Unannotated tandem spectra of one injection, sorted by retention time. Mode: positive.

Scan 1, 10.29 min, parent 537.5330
{"peakList": [[196.1209, 6], [202.9354, 5], [203.0555, 19], [205.0810, 6], [205.9931, 7], [214.9888, 6], [257.2428, 10], [267.1095, 5], [267.1649, 5], [281.1368, 8], [281.2918, 16], [282.2779, 100], [283.2916, 9], [295.0330, 8], [297.8851, 7], [299.1545, 7], [299.2987, 10], [337.1174, 6], [367.0826, 6], [371.0056, 6], [489.7916, 5], [535.3073, 12]]}

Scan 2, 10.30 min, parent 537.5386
{"peakList": [[132.9779, 5], [137.0603, 6], [148.9620, 3], [203.0528, 4], [216.9256, 4], [261.1122, 4], [267.1591, 4], [281.2965, 5], [282.2806, 100], [283.2818, 22], [293.0739, 4], [293.1794, 4], [299.3101, 24], [315.1028, 6], [318.7845, 5], [454.8077, 4], [465.7785, 4], [486.8196, 6], [489.8058, 7], [516.8821, 5], [534.3386, 4], [537.5370, 47]]}

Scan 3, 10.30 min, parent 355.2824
{"peakList": [[103.0755, 6], [181.0806, 7], [199.1794, 7], [295.1186, 5], [295.1861, 5], [313.1940, 4], [332.8836, 5], [353.1707, 8], [355.2819, 100]]}

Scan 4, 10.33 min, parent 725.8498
{"peakList": [[89.0569, 19], [103.1016, 19], [228.8202, 21], [247.1542, 19], [267.1728, 26], [273.1819, 25], [306.8797, 19], [381.2261, 21], [403.2491, 18], [428.2752, 21], [467.3003, 21], [467.3291, 21], [685.4361, 100], [686.4378, 55], [710.9839, 19], [722.5553, 21], [722.6060, 20], [723.5051, 46], [723.7440, 42], [723.8011, 26], [723.9880, 52], [724.2235, 43]]}

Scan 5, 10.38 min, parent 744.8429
{"peakList": [[117.9652, 8], [157.1191, 9], [244.1729, 9], [383.6572, 13], [403.0078, 10], [403.1636, 8], [409.2737, 8], [493.3312, 9], [532.3438, 9], [542.3772, 9], [546.3245, 9], [575.3130, 11], [607.0946, 9], [662.1431, 9], [684.5461, 9], [725.5038, 10], [725.8237, 13], [731.2422, 9], [739.8083, 10], [742.7495, 23], [743.1856, 25], [744.8367, 100]]}

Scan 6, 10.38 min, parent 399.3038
{"peakList": [[115.9643, 3], [117.9584, 4], [133.9701, 5], [156.9533, 5], [161.0190, 3], [162.9895, 4], [165.0082, 5], [174.0112, 4], [190.8977, 3], [204.9725, 3], [227.1370, 5], [261.1333, 5], [263.1310, 3], [285.8108, 3], [296.9314, 3], [308.9934, 4], [327.1958, 4], [335.0949, 4], [339.1423, 3], [355.9497, 5], [397.2910, 6], [399.3084, 100]]}

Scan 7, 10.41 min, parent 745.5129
{"peakList": [[197.1071, 9], [215.1406, 12], [228.1420, 10], [306.2293, 10], [325.0605, 9], [325.8931, 10], [380.2444, 10], [407.2857, 11], [485.3258, 13], [565.9623, 9], [634.2569, 9], [664.6412, 13], [691.5355, 15], [725.0233, 10], [725.8400, 11], [742.2524, 10], [742.5181, 17], [742.9818, 10], [743.1438, 16], [743.5082, 17], [743.8567, 19], [745.5114, 100]]}

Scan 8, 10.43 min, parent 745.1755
{"peakList": [[117.0941, 9], [165.0449, 7], [174.0263, 5], [217.1080, 5], [279.1845, 5], [285.8509, 5], [291.0809, 5], [325.2188, 5], [341.0665, 6], [365.7515, 5], [409.2632, 5], [415.2901, 8], [474.3177, 7], [545.3611, 10], [583.9075, 7], [725.4806, 5], [725.5139, 5], [739.3050, 6], [742.7574, 8], [743.1525, 6], [743.5394, 12], [745.1830, 100]]}

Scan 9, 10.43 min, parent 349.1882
{"peakList": [[165.0932, 4], [182.1864, 6], [189.1054, 5], [214.0173, 7], [220.9725, 4], [221.0761, 5], [221.1125, 4], [221.8933, 4], [286.0010, 5], [331.1908, 7], [332.1831, 6], [334.2048, 6], [347.1445, 7], [347.1841, 14], [349.1865, 100]]}

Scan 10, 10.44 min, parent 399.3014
{"peakList": [[103.0641, 5], [115.9655, 4], [117.9600, 4], [123.0789, 5], [129.9865, 4], [135.0089, 7], [161.0206, 4], [173.0732, 4], [189.0090, 4], [227.9849, 5], [232.9681, 5], [243.9386, 5], [262.9554, 5], [284.9557, 6], [337.0755, 4], [349.2013, 5], [353.6628, 5], [361.2579, 6], [375.9679, 7], [377.9937, 12], [397.1975, 5], [399.3070, 100]]}

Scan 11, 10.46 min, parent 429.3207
{"peakList": [[90.9763, 5], [162.9964, 5], [165.0575, 5], [181.0549, 5], [190.9672, 6], [209.0536, 6], [210.0820, 6], [286.9389, 5], [295.1520, 7], [304.9859, 8], [342.0390, 8], [363.1997, 4], [367.1708, 4], [397.7898, 6], [427.2181, 7], [427.3215, 19], [429.3183, 100]]}

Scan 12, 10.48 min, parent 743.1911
{"peakList": [[162.0995, 58], [177.0864, 60], [214.1391, 58], [245.1685, 64], [273.1837, 70], [305.8696, 60], [309.1236, 57], [325.8875, 79], [331.7278, 70], [380.2511, 100], [454.9608, 60], [461.3193, 62], [482.9272, 68], [531.3502, 58], [538.8484, 70], [573.0369, 62], [721.9004, 62], [739.1908, 64], [739.7902, 100], [740.0038, 85], [740.3234, 62], [741.4824, 92]]}

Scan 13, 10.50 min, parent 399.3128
{"peakList": [[74.9371, 5], [115.9653, 14], [133.9895, 6], [135.9695, 6], [149.9854, 8], [157.0271, 6], [167.0185, 9], [169.0477, 7], [175.0286, 6], [186.9619, 7], [230.0560, 6], [245.9362, 10], [285.9535, 7], [299.1389, 7], [309.9536, 6], [311.1433, 6], [341.1046, 5], [367.9858, 7], [378.0009, 6], [378.9975, 6], [397.2852, 14], [399.3109, 100]]}

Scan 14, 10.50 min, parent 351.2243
{"peakList": [[135.0049, 7], [151.0942, 9], [161.0601, 6], [165.0141, 5], [183.0364, 7], [215.0693, 11], [240.0285, 8], [282.9758, 8], [293.1366, 8], [303.1390, 8], [308.8024, 6], [331.1870, 5], [334.2082, 9], [349.1877, 100]]}
